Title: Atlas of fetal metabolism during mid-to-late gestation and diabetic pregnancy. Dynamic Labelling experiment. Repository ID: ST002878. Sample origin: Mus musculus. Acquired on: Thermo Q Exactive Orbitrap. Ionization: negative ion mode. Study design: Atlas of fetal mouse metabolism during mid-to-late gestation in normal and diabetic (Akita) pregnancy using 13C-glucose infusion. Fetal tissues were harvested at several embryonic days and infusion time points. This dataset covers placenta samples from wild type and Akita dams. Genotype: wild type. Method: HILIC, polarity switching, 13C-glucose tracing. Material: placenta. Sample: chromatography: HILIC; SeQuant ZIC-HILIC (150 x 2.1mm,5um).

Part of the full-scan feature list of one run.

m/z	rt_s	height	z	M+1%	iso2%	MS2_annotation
94.979	26	1.0e6	-	-	-
325.183	93	8.0e5	1	18	-
485.280	93	6.9e5	1	31	-
339.198	93	3.4e5	-	-	-
255.232	96	4.3e7	1	17	1
227.200	96	2.7e7	1	14	1
283.263	96	1.7e7	1	19	2
279.232	96	1.2e7	1	19	-
281.247	96	8.8e6	1	19	-
327.231	96	5.8e6	1	23	-
303.231	96	4.8e6	1	24	-
253.216	96	2.4e6	1	17	-
447.132	96	1.9e6	-	-	-
277.216	96	9.4e5	-	-	-
271.227	96	8.7e5	-	-	-	C16H31O3-
311.167	96	8.5e5	1	19	3
241.216	96	8.1e5	-	-	-
885.545	96	7.3e5	1	53	17
305.247	96	6.1e5	-	-	-
329.247	96	5.8e5	-	-	-
297.242	96	4.8e5	-	-	-
301.216	96	4.6e5	-	-	-
269.247	96	4.3e5	-	-	-
291.123	96	4.0e5	2	31	-
269.211	96	3.5e5	-	-	-
265.147	96	3.4e5	-	-	-
225.184	96	3.4e5	-	-	-
307.263	96	3.3e5	-	-	-
331.263	96	3.2e5	-	-	-
297.152	96	3.2e5	1	15	-
834.525	96	3.0e5	1	50	-
299.258	96	2.4e5	-	-	-
249.185	96	2.0e5	-	-	-
199.169	99	1.2e6	1	13	-
213.184	99	3.7e5	-	-	-
185.153	99	3.7e5	-	-	-
568.265	99	3.1e5	-	-	-
197.153	99	3.0e5	-	-	-
239.164	99	2.9e5	-	-	-
241.179	99	2.7e5	-	-	-
293.174	99	2.3e5	1	20	-
213.148	99	2.0e5	-	-	-
157.122	103	5.2e6	1	8	-
619.285	103	1.6e6	1	32	-
171.137	103	9.8e5	1	11	-
599.317	103	4.8e5	-	-	-
498.287	103	3.7e5	-	-	-
595.286	103	3.3e5	-	-	-
253.143	103	3.0e5	-	-	-
524.296	103	2.5e5	-	-	-
512.266	103	2.3e5	-	-	-
359.185	103	2.0e5	-	-	-
143.106	106	4.1e6	1	6	-
321.042	106	1.9e6	-	-	-
280.279	106	1.2e6	-	-	-
308.295	106	8.4e5	1	15	-
842.551	106	5.7e5	1	52	-
277.155	106	4.1e5	-	-	-
173.117	106	3.0e5	-	-	-
870.582	106	2.7e5	1	35	15
866.551	106	2.5e5	1	60	-
155.106	106	2.4e5	-	-	-
280.263	108	1.6e8	1	19	2
278.248	108	1.9e7	1	19	6
254.248	108	1.2e7	1	15	-
282.279	108	4.9e6	1	19	-
292.227	108	2.5e6	1	20	-
129.090	108	2.1e6	-	-	-
361.200	108	1.6e6	1	21	-
405.262	108	1.6e6	1	27	-
296.258	108	1.5e6	1	16	-
242.175	108	1.3e6	-	-	-
199.005	108	1.3e6	-	-	-
436.281	108	1.1e6	-	-	-
480.307	108	7.6e5	1	23	-
226.216	108	7.5e5	-	-	-
294.242	108	6.6e5	-	-	-
324.253	108	5.3e5	-	-	-
524.276	108	5.2e5	-	-	-
818.552	108	4.9e5	1	59	-
276.232	108	4.7e5	-	-	-
205.158	108	4.6e5	-	-	-
500.276	108	3.9e5	-	-	-
70.066	108	3.7e5	-	-	-
391.284	108	3.6e5	-	-	-
462.297	108	3.4e5	-	-	-
478.292	108	2.8e5	-	-	-
820.566	108	2.7e5	1	46	-
464.312	108	2.2e5	-	-	-
846.582	108	2.1e5	1	54	27
310.237	108	1.9e5	-	-	-
514.281	111	1.3e6	1	29	-
763.557	111	1.1e6	1	47	10
452.276	111	7.9e5	1	23	-
229.154	111	7.4e5	-	-	-
761.542	111	3.2e5	1	49	-
312.253	111	1.9e5	-	-	-
171.101	111	1.9e5	-	-	-
129.054	114	5.8e6	-	-	-
584.354	114	5.5e6	1	31	-
580.323	114	2.2e6	-	-	-
172.096	114	1.9e6	-	-	-
437.265	114	1.7e6	-	-	-
582.339	114	1.4e6	-	-	-
435.250	114	1.0e6	-	-	-
313.118	114	4.7e5	-	-	-
343.189	114	4.1e5	-	-	-
165.039	114	2.5e5	1	13	-
556.323	117	1.1e7	1	28	-
409.234	117	4.1e6	1	20	-
115.075	117	3.9e6	-	-	-
407.278	117	2.3e6	1	25	-
225.184	117	1.1e6	-	-	-
345.205	117	7.7e5	-	-	-
215.139	117	6.2e5	-	-	-
170.117	117	4.4e5	-	-	-
483.114	117	2.4e5	-	-	-
257.174	117	1.8e5	-	-	-
135.043	120	3.4e6	1	8	-
199.169	120	9.3e5	-	-	-
202.107	120	4.3e5	-	-	-
192.065	120	2.1e5	-	-	-
172.990	124	7.9e6	1	6	4
121.028	124	7.7e6	-	-	-
190.053	124	8.8e5	-	-	-
186.112	124	8.2e5	-	-	-
117.054	124	7.4e5	-	-	-
231.134	124	5.2e5	-	-	-
187.107	124	4.6e5	-	-	-
115.038	124	4.0e5	-	-	-
178.049	124	2.6e5	-	-	-
138.054	124	1.9e5	-	-	-
173.985	127	2.1e5	-	-	-
218.102	130	1.8e6	1	9	-
94.979	130	1.4e6	-	-	-
400.866	130	2.3e5	-	-	-
294.902	130	1.9e5	-	-	-
228.930	134	4.9e5	1	2	-
334.894	134	2.7e5	-	-	-
210.006	134	2.2e5	-	-	-
188.985	137	7.0e5	-	-	-
194.011	137	5.3e5	1	5	4
148.999	137	2.3e5	-	-	-
162.959	144	3.0e5	-	-	-
134.046	144	2.5e5	1	6	-
202.049	144	1.9e5	1	10	-
189.032	147	4.8e5	1	6	-
83.024	154	2.9e5	-	-	-
125.034	154	2.3e5	1	5	-
94.979	160	1.5e6	-	-	-
204.065	160	5.2e5	1	11	-
121.039	160	2.0e5	1	7	-
103.038	164	1.4e6	-	-	-
87.007	170	4.8e5	-	-	-
89.023	173	7.1e5	-	-	-
212.001	177	3.4e6	1	8	-
155.045	177	2.6e5	-	-	-
166.016	183	2.4e6	1	4	4
130.049	190	1.9e5	1	6	-
181.049	193	8.4e5	1	8	-
111.018	196	1.6e6	1	4	-
103.038	199	3.5e6	1	4	-
82.953	199	2.8e5	-	-	-
89.020	203	6.5e5	-	-	-
201.056	203	3.0e5	1	8	-
89.019	203	2.4e5	-	-	-
89.026	206	6.4e5	-	-	-
89.023	209	9.8e7	1	4	1
160.060	209	2.0e5	-	-	-
187.040	213	3.7e6	1	6	1
186.044	213	8.6e5	-	-	-
134.045	213	3.2e5	1	5	-
89.026	213	2.4e5	-	-	-
94.979	219	1.7e6	-	-	-
152.001	223	3.0e6	1	3	4
119.033	226	3.7e5	1	5	-
112.050	226	2.9e5	-	-	-
164.070	229	1.0e7	1	10	-
147.043	229	8.2e5	-	-	-
146.964	229	5.6e5	-	-	-
156.101	233	2.6e5	1	8	-
111.018	236	9.5e5	1	4	-
126.903	243	3.1e5	-	-	-
135.030	246	1.6e6	1	5	-
157.011	246	2.6e5	-	-	-
243.061	246	2.6e5	1	11	-
128.034	252	6.3e6	1	5	-
160.060	252	7.7e5	1	6	-
146.044	256	1.7e6	1	5	-
189.039	256	8.9e5	1	7	-
116.034	256	2.7e5	-	-	-
190.049	256	2.1e5	1	11	-
124.990	259	2.0e6	1	2	4
130.086	262	9.5e6	1	7	-
193.070	262	2.5e6	1	7	1
142.086	262	5.4e5	1	8	-
101.023	265	3.1e5	1	5	-
75.007	265	2.3e5	-	-	-
337.043	265	1.9e5	1	13	-
116.070	268	4.5e6	-	-	-
